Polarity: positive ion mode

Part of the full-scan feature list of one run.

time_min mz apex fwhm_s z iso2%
13.22 171.978 3.8e1 6 - -
13.23 396.336 4.1e1 4 - -
13.23 154.968 3.7e1 7 - -
13.24 484.381 6.0e1 11 - -
13.24 614.474 4.4e1 17 1 -
13.25 143.959 4.8e1 32 - -
13.26 512.392 4.1e1 7 - -
13.26 526.424 3.8e1 5 1 -
13.27 113.014 3.6e1 45 - -
13.28 143.921 3.6e1 9 - -
13.28 440.352 4.7e1 9 - -
13.29 223.988 3.9e1 9 - -
13.30 141.920 6.1e1 67 - -
13.31 186.976 5.5e1 5 - -
13.31 180.948 5.0e1 5 - -
13.32 570.455 3.5e1 5 - -
13.33 104.504 6.7e1 135 - -
13.33 410.351 5.7e1 3 - -
13.34 190.978 4.8e1 25 - -
13.34 125.958 3.6e1 31 - -
13.35 396.339 3.7e1 3 - -
13.35 105.962 3.2e1 27 - -
13.35 145.950 3.2e1 6 - -
13.36 123.955 3.5e1 35 - -
13.38 165.987 3.4e1 11 - -
13.40 180.951 5.3e1 8 - -
13.40 102.126 3.2e1 29 - -
13.42 614.473 4.5e1 4 - -
13.42 113.013 3.3e1 8 - -
13.45 528.404 5.1e1 6 - -
13.45 158.962 4.8e1 30 - -
13.45 396.330 4.8e1 3 - -
13.45 186.979 4.9e1 7 - -
13.45 379.300 3.4e1 17 - -
13.45 335.269 3.4e1 6 - -
13.46 614.487 4.3e1 5 - -
13.46 171.982 4.2e1 14 - -
13.47 658.490 4.1e1 5 - -
13.48 403.225 4.4e1 9 - -
13.48 556.430 3.5e1 12 1 -
13.49 482.392 3.6e1 12 - -
13.50 702.526 5.4e1 10 - -
13.50 223.984 3.8e1 6 - -
13.51 410.360 5.5e1 13 - -
13.51 658.501 4.7e1 10 - -
13.51 143.918 4.2e1 15 - -
13.51 422.363 3.2e1 7 - -
13.52 468.375 3.3e1 5 - -
13.53 424.375 4.8e1 5 - -
13.56 484.379 6.5e1 21 - -
13.56 186.979 5.2e1 5 - -
13.57 366.361 5.9e1 14 - -
13.57 190.978 4.4e1 14 - -
13.57 572.432 3.4e1 11 - -
13.58 180.949 5.4e1 12 - -
13.58 424.368 5.2e1 5 - -
13.58 746.558 4.9e1 16 - -
13.58 403.220 4.7e1 6 - -
13.59 121.957 5.7e1 145 - -
13.60 440.355 6.1e1 13 - -
13.60 396.336 4.2e1 6 - -
13.63 423.350 3.4e1 3 - -
13.64 408.343 3.2e1 8 - -
13.66 484.380 7.0e1 10 1 -
13.66 468.375 4.2e1 6 - -
13.66 425.209 3.3e1 3 - -
13.66 174.959 3.3e1 5 - -
13.67 834.604 4.6e1 15 - -
13.67 154.966 3.3e1 8 - -
13.68 153.949 8.6e1 87 - -
13.68 143.921 4.1e1 10 - -
13.69 410.357 6.6e1 15 - -
13.69 223.987 3.7e1 4 - -
13.70 746.559 6.4e1 7 - -
13.70 174.955 3.7e1 7 - -
13.71 672.515 3.4e1 10 - -
13.71 425.201 3.2e1 4 - -
13.72 835.604 3.2e1 7 - -
13.72 436.385 3.5e1 13 - -
13.73 335.269 3.6e1 14 - -
13.74 614.478 7.6e1 18 - -
13.74 139.924 7.3e1 64 - -
13.74 174.958 4.1e1 15 - -
13.74 394.342 3.3e1 8 - -
13.75 171.982 4.1e1 10 - -
13.75 600.456 3.4e1 8 - -
13.76 143.957 6.5e1 11 - -
13.77 105.962 3.3e1 50 - -
13.79 190.975 4.3e1 6 - -
13.79 835.600 3.5e1 6 - -
13.80 746.559 7.9e1 7 - -
13.80 703.538 4.2e1 9 - -
13.81 440.351 5.9e1 6 - -
13.81 572.431 4.1e1 15 - -
13.82 186.979 5.3e1 5 - -
13.82 143.919 4.6e1 42 - -
13.83 141.982 5.7e1 32 - -
13.83 121.958 5.4e1 60 - -
13.83 396.329 3.9e1 10 - -
13.83 791.572 3.8e1 14 - -
13.84 570.451 7.9e1 21 - -
13.84 452.404 4.4e1 6 - -
13.84 747.560 3.7e1 16 - -
13.86 182.958 1.1e2 7 - -
13.86 556.428 3.7e1 6 - -
13.86 423.344 3.5e1 5 - -
13.86 165.985 3.5e1 26 - -
13.88 615.481 4.5e1 19 - -
13.88 834.605 5.8e1 15 1 -
13.89 408.353 4.2e1 15 - -
13.89 791.582 4.2e1 3 - -
13.89 335.268 4.0e1 12 - -
13.91 182.955 1.1e2 82 - -
13.91 572.435 4.8e1 6 - -
13.91 464.407 3.2e1 6 - -
13.92 440.358 6.3e1 7 - -
13.92 180.951 6.0e1 23 - -
13.92 443.330 3.3e1 5 - -
13.93 102.506 1.4e2 261 - -
13.93 790.578 8.4e1 32 - -
13.93 484.380 6.8e1 4 - -
13.93 421.344 4.3e1 7 - -
13.93 540.436 3.9e1 7 - -
13.94 186.977 6.4e1 4 - -
13.94 115.963 4.4e1 45 - -
13.94 747.558 4.6e1 4 - -
13.94 171.980 4.2e1 12 - -
13.94 192.975 3.4e1 13 - -
13.94 542.424 3.2e1 5 - -
13.95 436.382 4.5e1 10 - -
13.95 468.386 4.5e1 5 - -
13.95 149.022 4.2e1 10 - -
13.95 123.955 3.9e1 42 - -
13.96 482.405 6.9e1 6 - -
13.96 280.262 4.6e1 4 - -
13.96 394.341 3.4e1 9 - -
13.97 184.983 1.2e2 68 1 -
13.97 746.550 9.3e1 26 - -
13.97 424.376 6.6e1 15 - -
13.97 443.324 3.6e1 12 - -
13.98 659.504 5.6e1 33 - -
13.98 140.994 5.5e1 52 - -
13.98 454.374 5.2e1 20 - -
13.98 223.985 4.7e1 5 - -
13.98 464.416 3.3e1 10 - -
13.99 529.426 4.1e1 9 - -
13.99 556.437 3.6e1 4 - -
13.99 570.453 1.0e2 8 - -
13.99 468.374 4.7e1 7 - -
13.99 451.382 4.3e1 6 - -
14.00 424.366 7.0e1 8 - -
14.01 436.385 4.8e1 7 - -
14.01 572.439 4.8e1 6 - -
14.01 641.474 3.4e1 9 - -
14.02 702.527 1.1e2 48 1 -
14.02 440.352 7.2e1 4 - -
14.02 340.351 7.0e1 15 - -
14.02 410.353 5.6e1 11 - -
14.02 475.397 3.2e1 7 - -
14.03 422.368 4.5e1 9 - -
14.03 464.410 3.6e1 5 - -
14.03 439.389 3.2e1 9 - -
14.04 498.393 3.9e1 19 - -
14.04 663.443 3.4e1 5 - -
14.04 556.445 3.2e1 4 - -
14.05 186.980 5.6e1 6 - -
14.05 174.956 4.8e1 8 - -
14.05 380.314 3.5e1 5 - -
14.05 556.425 3.4e1 7 - -
14.05 145.956 3.3e1 5 - -
14.05 141.982 6.1e1 16 - -
14.06 615.475 6.2e1 15 - -
14.06 158.963 3.3e1 6 - -
14.07 658.502 1.4e2 41 - -
14.07 141.922 6.3e1 12 - -
14.07 496.414 5.1e1 6 - -
14.07 125.957 4.5e1 5 - -
14.07 394.341 3.8e1 7 - -
14.07 663.453 3.7e1 6 - -
14.07 483.402 3.2e1 2 - -
14.08 571.457 5.2e1 12 - -
14.08 408.358 5.2e1 8 - -
14.09 426.399 4.2e1 17 - -
14.09 451.388 3.9e1 4 - -
14.09 476.414 3.7e1 3 - -
14.09 716.531 3.3e1 9 - -
14.10 340.355 7.2e1 3 - -
14.10 614.477 1.4e2 74 - -
14.10 628.489 3.2e1 22 - -
14.11 464.418 4.4e1 7 - -
14.11 465.412 4.1e1 5 - -
14.12 482.395 8.0e1 12 - -
14.12 790.571 5.7e1 4 - -
14.13 834.604 4.7e1 11 - -
14.13 422.362 4.2e1 5 - -
14.13 184.941 3.8e1 7 - -
14.13 445.314 3.7e1 16 - -
14.13 448.385 3.5e1 8 - -
14.13 142.989 3.3e1 44 - -
14.14 527.425 4.4e1 8 - -
14.14 556.437 3.7e1 5 - -
14.15 487.358 4.8e1 8 - -
14.16 180.953 5.3e1 4 - -
14.16 476.414 3.9e1 8 - -
14.16 466.419 3.9e1 7 - -
14.16 423.339 3.8e1 5 - -
14.16 451.395 3.3e1 4 - -
14.16 356.386 4.8e1 4 - -
14.16 468.388 4.5e1 4 - -
14.17 570.452 1.4e2 80 - -
14.17 526.424 1.1e2 24 - -
14.17 340.351 7.1e1 4 - -
14.17 454.368 4.9e1 4 - -
14.17 401.283 3.6e1 7 - -
14.17 453.405 3.3e1 8 - -
14.18 340.354 6.9e1 6 - -
14.18 450.396 5.1e1 4 - -
14.18 190.978 5.0e1 27 - -
14.18 408.351 4.9e1 5 - -
14.18 149.024 3.5e1 8 - -
14.19 151.949 1.1e2 200 - -
14.19 482.401 8.5e1 6 - -
14.19 174.954 4.0e1 5 - -
14.19 575.403 3.5e1 12 - -
14.20 615.483 5.5e1 28 - -
14.20 512.404 4.0e1 10 - -
14.21 103.505 8.5e1 278 - -
14.21 165.986 3.4e1 15 - -
14.21 575.413 3.2e1 7 - -
14.21 438.387 9.1e1 5 - -
14.21 139.924 7.0e1 44 - -
14.21 335.268 5.0e1 11 - -
14.22 746.550 7.0e1 12 1 -
14.22 356.382 6.2e1 9 - -
14.22 454.364 5.1e1 4 - -
14.22 243.882 4.8e1 25 - -
14.22 498.390 4.7e1 10 - -
14.22 379.301 3.8e1 10 - -
14.23 153.949 8.4e1 19 - -
14.23 443.327 5.1e1 9 - -
14.23 396.336 3.9e1 10 - -
14.23 366.318 3.9e1 3 - -
14.23 791.582 3.4e1 21 - -
14.23 491.429 3.3e1 7 - -
14.24 540.442 5.1e1 7 - -
14.25 424.373 6.7e1 11 1 -
14.25 180.951 5.9e1 22 - -
14.25 678.252 3.6e1 7 - -
14.25 394.338 3.4e1 11 - -
14.26 153.947 7.6e1 3 - -
14.26 465.399 6.2e1 18 - -
14.26 450.400 5.6e1 21 - -
14.26 149.019 3.6e1 4 - -
14.27 141.979 6.7e1 3 - -
14.27 410.354 6.2e1 8 - -
14.27 747.546 3.2e1 7 - -
14.27 482.400 1.0e2 15 - -
14.27 462.399 5.0e1 14 - -
14.27 422.370 3.9e1 6 - -
14.27 377.315 3.8e1 10 - -
14.28 438.385 1.1e2 36 - -
14.28 190.977 4.9e1 26 - -
14.28 145.952 3.3e1 8 - -
14.29 661.219 8.8e1 16 1 -
14.30 438.388 1.1e2 5 - -
14.30 513.416 3.6e1 4 - -
14.30 703.532 3.6e1 13 - -
14.30 474.390 3.6e1 3 - -
14.31 115.964 4.4e1 27 - -
14.31 478.434 4.2e1 7 - -
14.31 149.023 3.2e1 8 - -
14.32 529.431 5.0e1 10 - -
14.32 571.458 4.8e1 9 - -
14.32 746.558 6.0e1 5 - -
14.32 223.983 5.7e1 26 - -
14.32 426.398 4.3e1 10 - -
14.32 421.346 4.2e1 17 - -
14.33 571.450 4.8e1 7 - -
14.33 401.286 3.4e1 8 - -
14.34 490.425 4.3e1 6 - -
14.34 480.442 3.8e1 5 - -
14.34 436.377 3.4e1 5 - -
14.35 171.984 3.8e1 7 - -
14.35 174.956 3.7e1 4 - -
14.36 153.949 9.1e1 51 - -
14.36 186.974 6.7e1 4 - -
14.36 527.426 5.0e1 10 - -
14.36 477.417 3.7e1 7 - -
14.36 492.435 3.4e1 4 - -
14.37 466.418 7.0e1 14 - -
14.37 141.921 6.7e1 38 - -
14.37 464.420 6.3e1 11 - -
14.37 102.125 4.3e1 5 - -
14.37 790.577 3.9e1 6 - -
14.37 530.449 3.8e1 6 - -
14.38 452.401 1.0e2 29 1 -
14.38 482.395 8.3e1 6 - -
14.40 182.958 1.0e2 5 - -
14.40 422.364 4.3e1 21 - -
14.40 488.408 3.9e1 11 - -
14.40 176.953 3.7e1 6 - -
14.41 658.507 9.9e1 8 - -
14.41 462.395 4.5e1 6 - -
14.41 366.319 4.2e1 5 - -
14.41 396.335 3.8e1 6 - -
14.42 125.959 3.6e1 21 - -
14.43 424.371 7.1e1 11 - -
14.43 445.323 4.8e1 7 - -
14.43 556.433 4.5e1 14 - -
14.43 335.267 4.2e1 6 - -
14.44 540.431 4.3e1 8 - -
14.44 468.377 4.3e1 5 - -
14.44 492.443 3.8e1 4 - -
14.45 628.482 3.4e1 3 - -
14.46 439.393 4.1e1 7 - -
14.47 440.348 6.3e1 10 - -
14.47 474.398 4.0e1 17 - -
14.47 467.430 3.3e1 9 - -
14.48 427.374 5.6e1 9 - -
14.48 174.957 4.8e1 11 - -
14.48 284.908 4.1e1 14 - -
14.48 426.403 3.9e1 3 - -
14.49 408.359 5.8e1 18 - -
14.49 450.393 5.0e1 9 - -
14.49 475.404 4.3e1 5 - -
14.49 491.429 3.6e1 5 - -
14.49 367.184 3.4e1 10 - -
14.50 243.881 5.6e1 11 - -
14.50 530.463 3.7e1 7 - -
14.51 528.405 7.0e1 10 - -
14.51 366.318 4.6e1 4 - -
14.51 176.954 3.6e1 7 - -
14.52 496.414 5.8e1 15 - -
14.52 540.440 4.7e1 9 - -
14.53 659.514 3.7e1 3 - -
14.54 452.407 9.4e1 5 - -
14.54 377.314 3.4e1 3 - -
14.54 467.420 4.6e1 6 - -
14.54 477.413 4.1e1 5 - -
14.55 527.430 4.9e1 5 - -
14.56 464.410 7.7e1 4 - -
14.56 450.402 5.2e1 7 - -
14.56 509.379 3.7e1 4 - -
14.57 462.398 5.1e1 8 - -
14.57 672.513 3.8e1 5 - -
14.57 538.511 3.5e1 4 - -
14.57 616.457 3.3e1 7 - -
14.58 463.394 3.8e1 11 - -
14.59 475.397 5.5e1 6 - -
14.60 452.409 1.1e2 4 - -
14.60 529.433 7.2e1 16 - -
14.60 102.125 5.2e1 11 - -
14.60 180.947 4.9e1 4 - -
14.60 437.368 4.1e1 9 - -
14.60 527.422 5.3e1 6 - -
14.60 379.300 3.9e1 14 - -
14.60 451.399 3.8e1 5 - -
14.60 552.533 3.3e1 8 - -
14.61 480.443 6.1e1 9 - -
14.61 467.427 4.8e1 5 - -
14.61 366.317 4.7e1 6 - -
14.61 419.337 4.5e1 17 - -
14.61 488.398 4.4e1 6 - -
14.61 514.435 3.8e1 9 - -
14.62 466.424 8.8e1 19 - -
14.62 481.436 3.9e1 5 - -
14.63 426.397 4.8e1 7 - -
14.63 571.467 4.2e1 2 - -
14.63 443.332 3.9e1 6 - -
14.63 394.338 3.4e1 5 - -
14.63 519.453 3.4e1 12 - -
14.63 503.432 3.2e1 4 - -
14.64 637.295 9.1e1 7 - -
14.64 478.427 8.1e1 17 - -
14.64 530.444 4.5e1 6 - -
14.64 485.386 4.2e1 7 - -
14.64 638.308 3.9e1 5 - -
14.64 536.511 3.4e1 5 - -
14.65 491.434 4.1e1 10 - -
14.65 442.431 3.9e1 8 - -
14.65 505.444 3.9e1 12 - -
14.65 512.409 5.2e1 9 - -
14.65 508.462 4.1e1 6 - -
14.66 517.439 3.9e1 6 - -
14.66 703.533 3.7e1 14 - -
14.66 349.265 3.5e1 3 - -
14.67 450.393 5.3e1 9 - -
14.67 502.429 4.6e1 7 - -
14.67 449.372 4.1e1 8 - -
14.67 533.462 3.4e1 3 - -
14.68 571.456 5.3e1 8 - -
14.68 380.317 4.8e1 6 - -
14.68 487.371 4.6e1 10 - -
14.68 659.518 4.5e1 2 - -
14.68 445.318 4.1e1 6 - -
14.68 401.285 3.9e1 14 - -
14.69 410.346 6.7e1 7 - -
14.69 530.451 4.8e1 11 - -
14.69 477.407 4.7e1 11 - -
14.69 408.350 4.4e1 4 - -
